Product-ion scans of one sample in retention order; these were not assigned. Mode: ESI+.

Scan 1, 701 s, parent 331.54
69.14 156
111.19 161
121.22 76
125.18 151
125.22 80
129.22 88
143.21 181
157.24 74
175.27 79
181.34 313
223.39 132
233.38 77
251.41 561
269.44 999
283.47 336
331.65 98

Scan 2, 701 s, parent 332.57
81.15 154
89.15 177
95.18 185
107.19 155
119.20 159
131.22 228
143.23 176
159.24 325
161.26 251
173.27 186
243.42 331
253.41 163
271.44 999
272.44 168
303.46 215
303.50 635

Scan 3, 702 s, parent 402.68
81.15 133
95.18 151
109.21 138
121.22 193
133.23 140
135.25 153
257.45 139
275.47 598
285.47 123
303.50 510
321.52 999
322.53 162
335.52 122
335.55 379
353.58 404
371.55 134
402.74 719
402.77 62

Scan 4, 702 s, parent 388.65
95.18 81
121.22 76
125.22 75
133.23 99
139.21 113
151.26 77
165.25 90
251.45 106
261.44 145
279.47 544
289.47 278
293.50 76
307.49 999
308.50 181
321.52 296
339.55 158
388.71 78
388.74 150

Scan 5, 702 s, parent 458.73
95.18 360
107.19 379
109.21 413
121.22 338
173.55 474
176.21 411
299.46 353
317.49 493
331.52 348
345.51 409
359.58 483
377.57 751
391.60 394
391.64 436
409.63 999
409.66 356
417.64 380
423.66 397
427.64 345
458.68 478
458.71 367
458.78 669

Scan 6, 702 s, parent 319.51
81.15 113
95.18 135
151.23 179
155.22 168
163.24 127
173.54 133
173.55 107
189.28 152
219.27 75
241.40 165
259.43 300
269.42 335
279.37 511
287.45 892
319.37 111
319.51 999
319.54 188
319.63 179

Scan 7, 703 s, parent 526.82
81.15 306
89.15 839
95.18 343
107.19 380
109.21 353
119.20 337
121.22 469
123.24 279
133.22 919
133.23 354
137.23 306
145.24 302
149.24 287
191.30 355
205.33 310
327.53 999
435.67 298
445.66 544
459.69 359
459.73 331
477.68 331
477.72 792
478.69 270
478.73 336
491.75 349
491.79 291
526.77 632
526.81 364

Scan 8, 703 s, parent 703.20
85.15 35
87.13 95
89.15 57
109.17 47
110.94 32
117.21 37
117.28 36
132.22 35
133.22 96
137.18 32
145.23 999
146.23 41
146.84 43
146.85 47
146.86 32
146.86 36
167.08 32
173.54 68
177.29 35
203.33 58
209.39 36
275.40 36
307.46 41
329.85 33
635.95 32
643.83 59
703.05 47
703.21 145

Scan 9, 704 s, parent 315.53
81.15 122
95.18 101
97.16 83
107.19 81
109.21 102
121.22 116
163.31 76
181.34 428
187.33 80
223.39 172
233.38 95
249.43 199
251.41 330
267.46 503
269.44 999
270.45 88

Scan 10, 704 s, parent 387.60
95.18 275
109.21 336
121.22 257
133.23 455
151.26 432
215.34 999
261.44 392
279.47 370
289.47 434
293.50 341
307.50 471
321.52 773
326.66 172
339.55 362
357.58 665
387.56 427
387.60 407

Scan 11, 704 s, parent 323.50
95.18 88
97.20 84
109.21 113
119.20 80
137.23 199
165.25 436
207.31 122
263.43 923
264.43 87
273.46 304
283.47 277
291.45 950
291.48 999
292.45 123
323.51 230
323.54 208

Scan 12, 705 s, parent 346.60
67.12 110
69.14 108
81.15 175
83.17 112
95.18 558
97.20 118
109.21 999
113.21 104
123.24 134
141.23 106
155.26 115
173.29 228
251.45 287
265.44 156
279.47 135
297.50 382
346.68 283

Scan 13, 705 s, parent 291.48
57.13 434
71.16 381
81.15 249
85.19 268
89.15 343
93.16 233
119.20 303
121.22 197
131.22 194
146.85 65
151.25 220
165.25 311
193.31 588
251.30 73
259.43 198
273.46 467
291.48 999
291.52 204

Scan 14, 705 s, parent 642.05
95.14 25
95.18 29
107.19 21
109.21 38
111.19 20
119.20 20
121.22 23
135.25 25
147.23 19
173.54 61
177.27 19
181.27 22
183.28 21
199.31 19
532.87 22
560.89 56
564.93 111
565.93 44
577.94 38
581.85 31
592.95 543
593.96 232
609.99 488
611.00 183
625.01 32
626.02 18
641.93 240
642.05 999

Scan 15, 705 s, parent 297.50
79.13 243
81.15 243
95.18 410
107.19 259
109.21 306
111.15 380
121.22 263
125.22 273
181.30 204
201.36 252
219.39 632
237.44 458
247.41 509
265.44 999
279.51 336
297.50 228

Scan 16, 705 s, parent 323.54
71.16 183
81.15 176
95.18 200
107.19 186
109.21 308
157.21 69
163.31 166
165.25 416
165.33 168
209.36 186
263.43 654
273.46 379
283.47 999
291.45 675
291.48 900
323.50 180
323.54 436

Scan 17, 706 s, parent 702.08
85.15 45
87.13 40
89.15 46
97.16 36
109.17 36
117.21 40
119.20 49
121.22 36
133.22 47
133.23 34
135.25 37
145.23 999
146.85 42
146.85 27
147.26 39
173.54 45
199.15 27
203.33 57
233.35 39
299.14 24
503.81 29
564.83 24
632.35 29
653.95 35
686.16 27
702.02 136
702.05 152
702.12 52

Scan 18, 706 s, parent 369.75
71.16 53
83.17 46
95.18 38
109.21 36
125.22 40
153.24 50
167.27 38
173.54 45
189.30 30
203.33 41
207.31 34
239.36 87
305.48 40
309.51 33
324.65 999
325.65 228
328.41 27
337.54 51
369.75 810

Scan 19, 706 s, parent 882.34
97.15 64
100.91 70
100.93 71
101.28 68
108.34 66
109.14 66
116.34 73
122.27 79
125.06 84
132.16 86
140.23 112
144.82 96
173.51 115
173.53 132
173.53 397
173.55 999
173.56 145
196.42 100
198.08 106
265.80 117
268.61 116
278.73 135
363.47 112
367.27 109
401.64 142
669.15 117
711.49 111
817.35 140

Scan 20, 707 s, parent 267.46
57.13 366
67.12 135
81.11 62
81.15 212
85.15 217
93.16 133
95.18 301
99.08 504
119.20 133
123.20 176
133.23 195
137.20 173
137.23 371
147.26 132
189.35 171
235.40 175
249.43 549
267.46 999

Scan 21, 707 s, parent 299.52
57.13 118
69.14 95
71.16 81
81.15 358
85.15 79
95.18 155
99.18 273
109.21 85
123.20 78
137.23 166
151.26 105
203.38 101
221.41 151
249.43 589
267.46 999
281.49 95

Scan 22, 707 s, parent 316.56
81.15 131
85.15 53
95.18 86
99.18 116
133.23 58
137.23 89
151.26 58
221.41 82
239.44 96
249.43 351
267.46 999
268.46 109
281.49 119
285.43 58
299.52 65
316.61 359

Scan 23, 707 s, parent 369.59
71.16 38
83.17 83
95.18 32
111.19 57
139.21 43
167.27 92
189.30 111
207.31 41
239.36 77
259.43 44
277.45 30
305.48 53
309.51 37
321.49 34
324.65 999
325.65 13
328.41 61
337.54 69
369.75 787

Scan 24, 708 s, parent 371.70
69.14 471
81.15 716
83.17 422
95.18 718
97.20 287
107.19 214
109.21 554
123.24 276
277.49 342
287.48 215
289.47 223
291.45 210
305.51 999
323.54 678
326.66 171
331.52 253
371.59 276
371.72 129
371.76 179

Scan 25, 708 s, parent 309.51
59.11 336
67.12 389
69.14 315
71.16 304
81.15 671
83.17 291
93.16 371
95.18 585
97.20 293
99.08 99
107.19 315
109.21 501
165.25 431
165.29 291
277.45 333
277.49 999
291.48 528

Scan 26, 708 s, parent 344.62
71.16 80
81.15 100
83.17 93
95.18 95
97.20 227
107.19 108
109.21 198
125.22 276
135.25 73
153.24 76
173.55 89
203.33 465
259.46 77
267.40 96
277.49 286
309.55 125
344.67 999

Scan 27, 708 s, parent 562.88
95.18 36
107.19 27
109.21 33
123.20 32
123.24 26
125.22 38
136.20 69
147.26 37
173.54 55
173.55 45
188.24 174
206.27 31
217.34 28
220.30 93
248.32 86
280.38 701
281.39 99
467.71 26
470.74 44
481.70 30
513.76 49
513.79 34
527.82 25
530.82 64
531.83 49
545.82 31
562.83 69
562.88 999

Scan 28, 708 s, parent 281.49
69.14 168
71.16 301
81.11 87
81.15 210
83.17 154
93.16 149
95.18 179
99.18 220
107.19 181
109.21 181
133.23 187
137.20 381
137.23 177
151.26 999
249.40 216
249.43 969
281.49 563

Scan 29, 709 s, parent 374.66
81.15 248
107.19 404
109.21 307
135.21 384
153.24 338
173.54 241
185.30 312
203.33 269
233.38 290
261.41 330
265.44 367
275.44 339
293.47 999
307.49 579
307.53 494
325.52 417
356.68 122
374.68 418

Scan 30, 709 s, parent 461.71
81.15 129
95.18 144
97.16 118
107.19 111
109.21 139
111.19 117
119.20 131
121.22 158
147.26 108
171.29 113
173.54 282
179.28 107
195.29 113
380.59 109
411.66 81
413.61 180
413.64 120
427.67 123
429.65 209
429.69 81
443.72 105
445.67 95
445.70 124
461.67 506
461.71 999
461.75 469
461.87 112

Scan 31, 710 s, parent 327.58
69.14 159
81.15 277
93.16 180
95.18 373
97.16 170
99.08 81
107.19 192
109.21 263
121.22 178
133.23 170
135.25 155
147.26 160
173.54 279
175.19 92
217.37 154
233.27 146
277.49 364
327.40 713
327.48 155
327.52 186
327.71 999

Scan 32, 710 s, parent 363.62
69.14 370
79.10 97
81.15 319
83.17 265
95.18 411
97.20 411
109.21 315
119.20 211
133.23 210
135.25 185
137.23 273
217.41 759
235.44 731
267.50 234
299.55 999
300.56 198
363.62 617
363.73 160

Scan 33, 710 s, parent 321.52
93.16 97
95.18 99
107.19 106
109.21 133
139.21 207
149.28 152
163.27 228
219.36 100
243.42 90
247.41 200
261.44 141
271.44 237
289.47 747
290.47 94
303.53 175
321.52 999

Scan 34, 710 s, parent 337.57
93.16 38
105.17 60
119.20 236
131.22 38
133.23 111
143.23 46
161.26 156
175.29 37
245.43 129
273.46 999
274.46 135
287.45 94
305.48 51
305.51 202
337.53 106
337.57 56

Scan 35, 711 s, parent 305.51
81.15 108
107.19 119
119.20 342
121.22 110
133.23 121
143.23 112
161.26 233
173.54 168
185.32 103
245.40 182
245.43 175
255.43 120
273.46 999
305.48 137
305.51 498
305.61 745

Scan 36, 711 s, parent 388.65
81.15 71
95.14 67
95.18 81
109.21 66
123.20 96
247.41 252
261.44 152
265.44 73
279.47 354
289.47 999
290.47 190
307.50 136
321.52 535
322.53 102
339.55 98
353.58 100
388.71 43
388.74 87

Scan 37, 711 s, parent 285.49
69.14 572
81.15 253
93.16 265
95.18 441
97.20 383
109.21 409
119.20 270
133.23 546
137.23 321
147.26 266
189.35 721
207.38 480
221.41 546
235.40 859
253.43 487
271.46 999

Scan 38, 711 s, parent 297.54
69.14 563
81.15 474
95.18 748
107.19 419
109.21 999
121.22 392
123.24 373
135.25 331
137.23 463
139.21 464
149.28 492
201.36 375
219.39 420
237.44 522
265.44 926
279.51 878

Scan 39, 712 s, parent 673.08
81.15 41
83.17 56
85.11 76
85.19 43
91.13 47
95.18 82
97.12 42
109.21 57
123.24 30
127.16 46
137.27 29
145.19 66
163.22 49
239.47 202
240.48 49
257.50 33
298.57 28
313.58 999
314.59 221
331.61 658
332.62 157

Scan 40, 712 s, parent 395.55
73.14 66
83.17 57
89.15 999
95.18 76
101.20 74
107.19 53
109.21 73
130.22 55
145.27 354
163.24 57
173.54 107
251.30 249
252.30 28
277.34 42
345.55 57
347.53 67
363.58 65
395.55 70
395.63 231
395.66 37

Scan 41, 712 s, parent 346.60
81.15 240
95.18 262
96.18 109
109.21 211
121.22 159
135.25 143
136.26 133
201.36 185
202.37 634
219.39 169
220.40 662
248.42 107
251.45 209
252.45 999
266.45 191
298.51 180

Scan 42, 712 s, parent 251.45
59.11 193
67.12 641
81.15 762
93.16 210
95.18 999
99.08 326
107.19 194
109.21 611
121.22 277
123.24 159
135.25 301
201.36 300
209.38 207
219.39 239
251.41 172
251.43 179
251.45 439

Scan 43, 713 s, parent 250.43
67.12 38
79.13 64
81.15 120
83.13 34
93.16 60
95.18 84
109.21 35
110.86 20
111.15 39
134.23 34
146.85 30
146.86 27
173.54 35
190.35 101
208.38 999
209.07 20
209.36 111
220.85 21
236.40 102
239.04 28
239.30 22
250.39 65
250.43 426

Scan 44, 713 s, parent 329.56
67.12 244
69.14 120
81.15 435
83.17 119
95.18 541
109.21 399
121.22 291
123.24 151
135.25 235
139.21 116
173.54 119
201.36 533
219.39 552
251.45 999
265.44 122
281.49 129

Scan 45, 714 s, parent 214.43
57.13 94
67.12 57
68.97 16
85.15 25
90.99 23
95.18 22
102.19 67
109.21 87
130.29 133
132.06 26
137.23 22
155.26 24
158.31 91
173.13 37
173.27 25
173.29 42
173.54 182
173.55 54
214.43 999
214.47 101

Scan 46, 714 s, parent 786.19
109.43 49
131.54 57
135.98 63
139.35 58
141.47 65
157.19 81
164.75 69
173.54 999
182.30 81
206.00 75
209.30 86
218.32 76
351.82 92
515.45 93
524.99 102
572.40 105
638.19 87
786.21 320
786.30 112

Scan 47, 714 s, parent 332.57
81.15 31
85.11 20
95.18 59
111.15 138
121.22 35
135.25 25
177.34 46
187.33 44
195.37 252
205.36 33
223.39 106
233.38 31
251.41 191
269.44 999
270.45 118
283.47 191
284.48 29
332.66 31

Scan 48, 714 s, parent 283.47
57.13 174
81.15 248
83.13 225
85.11 84
93.16 214
95.18 310
107.19 181
109.21 209
111.15 605
115.15 42
121.22 222
135.25 170
177.34 207
195.30 535
195.37 798
223.39 297
251.41 999
269.44 489

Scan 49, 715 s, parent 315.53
81.15 54
95.18 110
109.21 50
111.15 162
121.22 56
195.37 255
205.36 52
221.41 157
223.39 121
233.38 60
249.43 147
251.41 242
267.46 94
269.44 999
270.45 108
281.49 90

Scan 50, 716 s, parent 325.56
67.12 311
71.16 361
79.13 214
81.15 344
83.17 442
85.15 361
93.16 305
95.18 253
97.20 345
107.19 284
121.22 272
125.22 409
133.23 226
189.30 278
275.47 999
293.50 349

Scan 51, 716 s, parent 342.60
69.14 778
71.16 578
81.15 417
83.17 700
85.15 252
95.18 333
97.20 625
109.21 251
111.23 376
125.22 296
146.85 105
189.30 248
269.42 486
275.47 999
293.50 490
301.37 130
307.53 238
311.47 458
342.65 113
342.71 590

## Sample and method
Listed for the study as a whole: Synechococcus, environmental samples
MS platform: Orbitrap ID-X
Sample: extract: PPL solid-phase extraction; method: Orbitrap ID-X, positive mode, MS2
Title: DOM Interlab-LCMS 2021 - lab13
Keywords: DOM, Interlab study
